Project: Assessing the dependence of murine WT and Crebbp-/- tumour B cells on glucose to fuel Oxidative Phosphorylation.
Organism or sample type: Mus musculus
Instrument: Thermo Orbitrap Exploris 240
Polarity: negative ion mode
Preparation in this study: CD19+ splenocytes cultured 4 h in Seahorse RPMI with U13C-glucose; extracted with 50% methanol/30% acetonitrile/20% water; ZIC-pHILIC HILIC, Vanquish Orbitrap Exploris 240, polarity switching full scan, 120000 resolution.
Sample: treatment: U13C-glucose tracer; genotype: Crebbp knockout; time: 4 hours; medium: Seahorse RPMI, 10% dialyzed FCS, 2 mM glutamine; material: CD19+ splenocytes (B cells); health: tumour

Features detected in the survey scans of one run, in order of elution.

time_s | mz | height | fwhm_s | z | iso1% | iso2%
153 | 763.561 | 6.3e5 | 10 | 1 | 48 | 13
153 | 171.103 | 5.2e5 | 15 | - | - | -
153 | 325.184 | 5.0e5 | 19 | 1 | 18 | -
153 | 386.182 | 4.3e5 | 11 | 1 | 24 | -
153 | 873.671 | 2.8e5 | 12 | 1 | 46 | 17
153 | 339.200 | 2.6e5 | 18 | 1 | 23 | -
153 | 214.135 | 2.2e5 | 21 | - | - | -
153 | 325.156 | 1.7e5 | 15 | 1 | 26 | -
153 | 165.021 | 1.6e5 | 48 | - | - | -
153 | 871.655 | 1.4e5 | 14 | 1 | 64 | -
153 | 261.113 | 8.9e4 | 23 | - | - | -
153 | 167.054 | 8.6e4 | 14 | - | - | -
153 | 153.992 | 7.8e4 | 23 | - | - | -
153 | 188.952 | 4.7e4 | 5 | - | - | -
153 | 221.082 | 4.6e4 | 7 | - | - | -
153 | 255.160 | 3.9e4 | 20 | - | - | -
153 | 849.605 | 3.7e4 | 6 | - | - | -
153 | 257.176 | 3.6e4 | 19 | - | - | -
154 | 381.203 | 7.0e5 | 18 | 1 | 24 | -
154 | 115.004 | 5.7e5 | 19 | - | - | -
154 | 311.169 | 5.4e5 | 18 | 1 | 21 | -
154 | 115.030 | 4.9e5 | 22 | - | - | -
154 | 168.050 | 4.2e5 | 249 | - | - | -
154 | 140.025 | 3.9e5 | 250 | - | - | -
154 | 154.087 | 3.0e5 | 8 | - | - | -
154 | 112.986 | 2.5e5 | 15 | - | - | -
154 | 269.103 | 2.1e5 | 13 | 1 | 14 | -
154 | 171.012 | 2.1e5 | 5 | - | - | -
154 | 328.155 | 1.7e5 | 19 | 1 | 27 | -
154 | 83.025 | 1.6e5 | 12 | - | - | -
154 | 116.929 | 1.4e5 | 20 | - | - | -
154 | 786.529 | 1.4e5 | 49 | - | - | -
154 | 219.114 | 1.3e5 | 10 | - | - | -
154 | 152.072 | 1.1e5 | 10 | - | - | -
154 | 235.121 | 1.1e5 | 18 | - | - | -
154 | 166.050 | 7.1e4 | 33 | - | - | -
154 | 330.171 | 6.5e4 | 23 | - | - | -
154 | 448.212 | 6.3e4 | 5 | - | - | -
154 | 421.227 | 6.1e4 | 16 | - | - | -
154 | 108.009 | 5.2e4 | 35 | - | - | -
154 | 196.098 | 3.6e4 | 15 | - | - | -
155 | 168.057 | 4.6e5 | 168 | 1 | 13 | -
155 | 179.989 | 2.0e5 | 15 | - | - | -
155 | 297.153 | 2.0e5 | 19 | - | - | -
155 | 342.135 | 1.5e5 | 19 | - | - | -
155 | 307.166 | 1.4e5 | 15 | - | - | -
155 | 182.989 | 1.4e5 | 16 | - | - | -
155 | 351.145 | 1.1e5 | 5 | - | - | -
155 | 210.114 | 1.0e5 | 16 | - | - | -
155 | 197.082 | 9.9e4 | 9 | - | - | -
155 | 262.145 | 8.9e4 | 17 | - | - | -
155 | 398.182 | 6.0e4 | 11 | - | - | -
155 | 162.031 | 5.8e4 | 11 | - | - | -
155 | 497.167 | 4.6e4 | 5 | - | - | -
156 | 437.267 | 6.6e5 | 5 | 1 | 23 | -
156 | 239.140 | 6.5e5 | 23 | 1 | 20 | 28
156 | 242.176 | 5.8e5 | 4 | - | - | -
156 | 436.283 | 5.1e5 | 4 | - | - | -
156 | 464.315 | 4.4e5 | 4 | - | - | -
156 | 227.092 | 4.4e5 | 6 | - | - | -
156 | 661.387 | 4.3e5 | 5 | - | - | -
156 | 241.072 | 3.6e5 | 6 | - | - | -
156 | 223.061 | 2.6e5 | 6 | - | - | -
156 | 225.077 | 2.5e5 | 7 | - | - | -
156 | 435.252 | 2.5e5 | 4 | - | - | -
156 | 460.328 | 2.2e5 | 5 | - | - | -
156 | 248.080 | 1.9e5 | 8 | - | - | -
156 | 193.051 | 1.9e5 | 6 | - | - | -
156 | 540.331 | 1.7e5 | 4 | - | - | -
156 | 223.109 | 1.6e5 | 5 | - | - | -
156 | 184.062 | 1.4e5 | 72 | - | - | -
156 | 463.283 | 1.4e5 | 3 | - | - | -
156 | 239.093 | 1.3e5 | 16 | - | - | -
156 | 211.098 | 1.2e5 | 6 | - | - | -
156 | 227.129 | 1.0e5 | 18 | - | - | -
156 | 297.134 | 9.5e4 | 4 | - | - | -
156 | 317.139 | 9.1e4 | 16 | - | - | -
156 | 241.108 | 8.7e4 | 8 | - | - | -
156 | 524.278 | 8.4e4 | 4 | - | - | -
156 | 215.129 | 8.0e4 | 18 | - | - | -
156 | 141.021 | 6.1e4 | 12 | - | - | -
156 | 300.026 | 5.1e4 | 106 | - | - | -
156 | 149.072 | 4.6e4 | 21 | - | - | -
157 | 113.061 | 5.6e5 | 4 | - | - | -
157 | 135.045 | 5.4e5 | 4 | - | - | -
157 | 599.320 | 5.3e5 | 4 | - | - | -
157 | 143.035 | 5.0e5 | 5 | - | - | -
157 | 199.097 | 4.9e5 | 4 | - | - | -
157 | 143.071 | 4.8e5 | 4 | - | - | -
157 | 213.077 | 4.6e5 | 4 | - | - | -
157 | 542.346 | 4.3e5 | 4 | - | - | -
157 | 129.056 | 4.0e5 | 4 | - | - | -
157 | 99.045 | 3.8e5 | 4 | - | - | -
157 | 438.299 | 3.7e5 | 4 | - | - | -
157 | 205.051 | 3.5e5 | 4 | - | - | -
157 | 254.103 | 3.5e5 | 5 | - | - | -
157 | 243.087 | 3.4e5 | 4 | - | - | -
157 | 224.093 | 3.4e5 | 4 | - | - | -
157 | 260.129 | 3.3e5 | 4 | - | - | -
157 | 215.092 | 3.2e5 | 4 | - | - | -
157 | 170.082 | 3.0e5 | 5 | - | - | -
157 | 127.076 | 2.9e5 | 6 | - | - | -
157 | 155.071 | 2.9e5 | 5 | - | - | -
157 | 169.087 | 2.7e5 | 4 | - | - | -
157 | 185.046 | 2.6e5 | 5 | - | - | -
157 | 201.077 | 2.6e5 | 4 | - | - | -
157 | 199.061 | 2.5e5 | 4 | - | - | -
157 | 140.072 | 2.5e5 | 4 | - | - | -
157 | 226.929 | 2.4e5 | 6 | - | - | -
157 | 134.047 | 2.4e5 | 3 | - | - | -
157 | 199.134 | 2.3e5 | 19 | - | - | -
157 | 173.046 | 2.1e5 | 6 | - | - | -
157 | 159.066 | 2.1e5 | 4 | - | - | -
157 | 344.150 | 2.0e5 | 5 | - | - | -
157 | 177.056 | 1.6e5 | 6 | - | - | -
157 | 494.325 | 1.6e5 | 3 | - | - | -
157 | 187.134 | 1.5e5 | 6 | - | - | -
157 | 258.114 | 1.4e5 | 6 | - | - | -
157 | 270.098 | 1.4e5 | 5 | - | - | -
157 | 201.113 | 1.4e5 | 6 | - | - | -
157 | 229.072 | 1.3e5 | 5 | - | - | -
157 | 242.103 | 1.3e5 | 3 | - | - | -
157 | 326.125 | 1.3e5 | 7 | - | - | -
157 | 168.030 | 1.3e5 | 7 | - | - | -
157 | 173.082 | 1.2e5 | 5 | - | - | -
157 | 94.030 | 1.2e5 | 4 | - | - | -
157 | 213.113 | 1.2e5 | 17 | - | - | -
157 | 100.040 | 1.2e5 | 20 | - | - | -
157 | 203.155 | 1.1e5 | 19 | - | - | -
157 | 111.045 | 1.1e5 | 6 | - | - | -
157 | 190.016 | 1.1e5 | 17 | - | - | -
157 | 255.087 | 1.0e5 | 8 | - | - | -
157 | 169.051 | 1.0e5 | 5 | - | - | -
157 | 227.165 | 1.0e5 | 24 | - | - | -
157 | 151.040 | 1.0e5 | 7 | - | - | -
157 | 210.077 | 9.7e4 | 11 | - | - | -
157 | 312.145 | 9.2e4 | 3 | - | - | -
157 | 167.071 | 9.2e4 | 6 | - | - | -
157 | 310.130 | 8.9e4 | 6 | - | - | -
157 | 187.098 | 8.9e4 | 21 | - | - | -
157 | 113.036 | 8.8e4 | 25 | - | - | -
157 | 314.140 | 8.8e4 | 13 | - | - | -
157 | 229.145 | 8.5e4 | 7 | - | - | -
157 | 255.124 | 8.3e4 | 6 | - | - | -
157 | 145.051 | 7.9e4 | 13 | - | - | -
157 | 283.032 | 7.4e4 | 57 | - | - | -
157 | 178.054 | 7.3e4 | 11 | - | - | -
157 | 141.056 | 7.0e4 | 5 | - | - | -
157 | 125.024 | 6.6e4 | 13 | - | - | -
157 | 141.029 | 6.0e4 | 14 | - | - | -
157 | 154.051 | 5.8e4 | 8 | - | - | -
158 | 481.749 | 7.1e5 | 3 | - | - | -
158 | 177.023 | 4.5e5 | 3 | - | - | -
158 | 133.992 | 3.6e5 | 3 | - | - | -
158 | 156.067 | 1.6e5 | 7 | - | - | -
158 | 469.246 | 1.6e5 | 4 | - | - | -
158 | 600.242 | 1.6e5 | 3 | - | - | -
158 | 483.759 | 1.5e5 | 5 | - | - | -
158 | 136.991 | 1.5e5 | 11 | - | - | -
158 | 448.364 | 1.1e5 | 4 | - | - | -
158 | 72.009 | 7.6e4 | 97 | - | - | -
158 | 211.010 | 6.8e4 | 42 | - | - | -
158 | 235.170 | 6.3e4 | 32 | - | - | -
158 | 186.077 | 6.1e4 | 13 | - | - | -
158 | 115.007 | 4.4e4 | 46 | - | - | -
158 | 485.265 | 4.1e4 | 6 | - | - | -
159 | 372.126 | 1.9e5 | 6 | - | - | -
159 | 605.258 | 1.4e5 | 6 | - | - | -
159 | 503.207 | 6.2e4 | 18 | - | - | -
159 | 117.056 | 3.9e4 | 21 | - | - | -
159 | 342.998 | 3.7e4 | 48 | - | - | -
160 | 245.057 | 5.8e4 | 5 | - | - | -
160 | 181.087 | 4.1e4 | 47 | - | - | -
160 | 278.107 | 3.7e4 | 6 | - | - | -
161 | 357.047 | 1.5e5 | 12 | - | - | -
161 | 254.698 | 1.2e5 | 9 | - | - | -
161 | 168.067 | 9.8e4 | 7 | - | - | -
161 | 501.665 | 7.5e4 | 10 | 2 | 66 | -
161 | 168.999 | 5.7e4 | 6 | - | - | -
162 | 166.041 | 3.8e4 | 16 | - | - | -
163 | 282.995 | 4.8e4 | 300 | - | - | -
163 | 326.188 | 3.9e4 | 158 | - | - | -
164 | 106.041 | 1.8e5 | 6 | - | - | -
164 | 344.035 | 4.3e4 | 11 | - | - | -
165 | 133.051 | 4.9e4 | 32 | - | - | -
166 | 170.046 | 3.6e4 | 54 | - | - | -
169 | 633.260 | 4.6e4 | 65 | - | - | -
169 | 122.968 | 4.3e4 | 67 | - | - | -
169 | 527.133 | 4.2e4 | 46 | - | - | -
170 | 165.021 | 1.0e5 | 9 | - | - | -
170 | 166.051 | 6.0e4 | 11 | - | - | -
170 | 426.286 | 4.7e4 | 20 | - | - | -
171 | 74.025 | 1.3e5 | 101 | - | - | -
172 | 90.019 | 4.5e5 | 9 | - | - | -
172 | 87.009 | 4.0e5 | 16 | 1 | 10 | -
172 | 399.124 | 6.2e4 | 66 | - | - | -
173 | 378.146 | 1.0e5 | 83 | - | - | -
173 | 356.101 | 4.0e4 | 62 | - | - | -
174 | 179.035 | 6.9e4 | 13 | - | - | -
174 | 207.066 | 4.2e4 | 22 | - | - | -
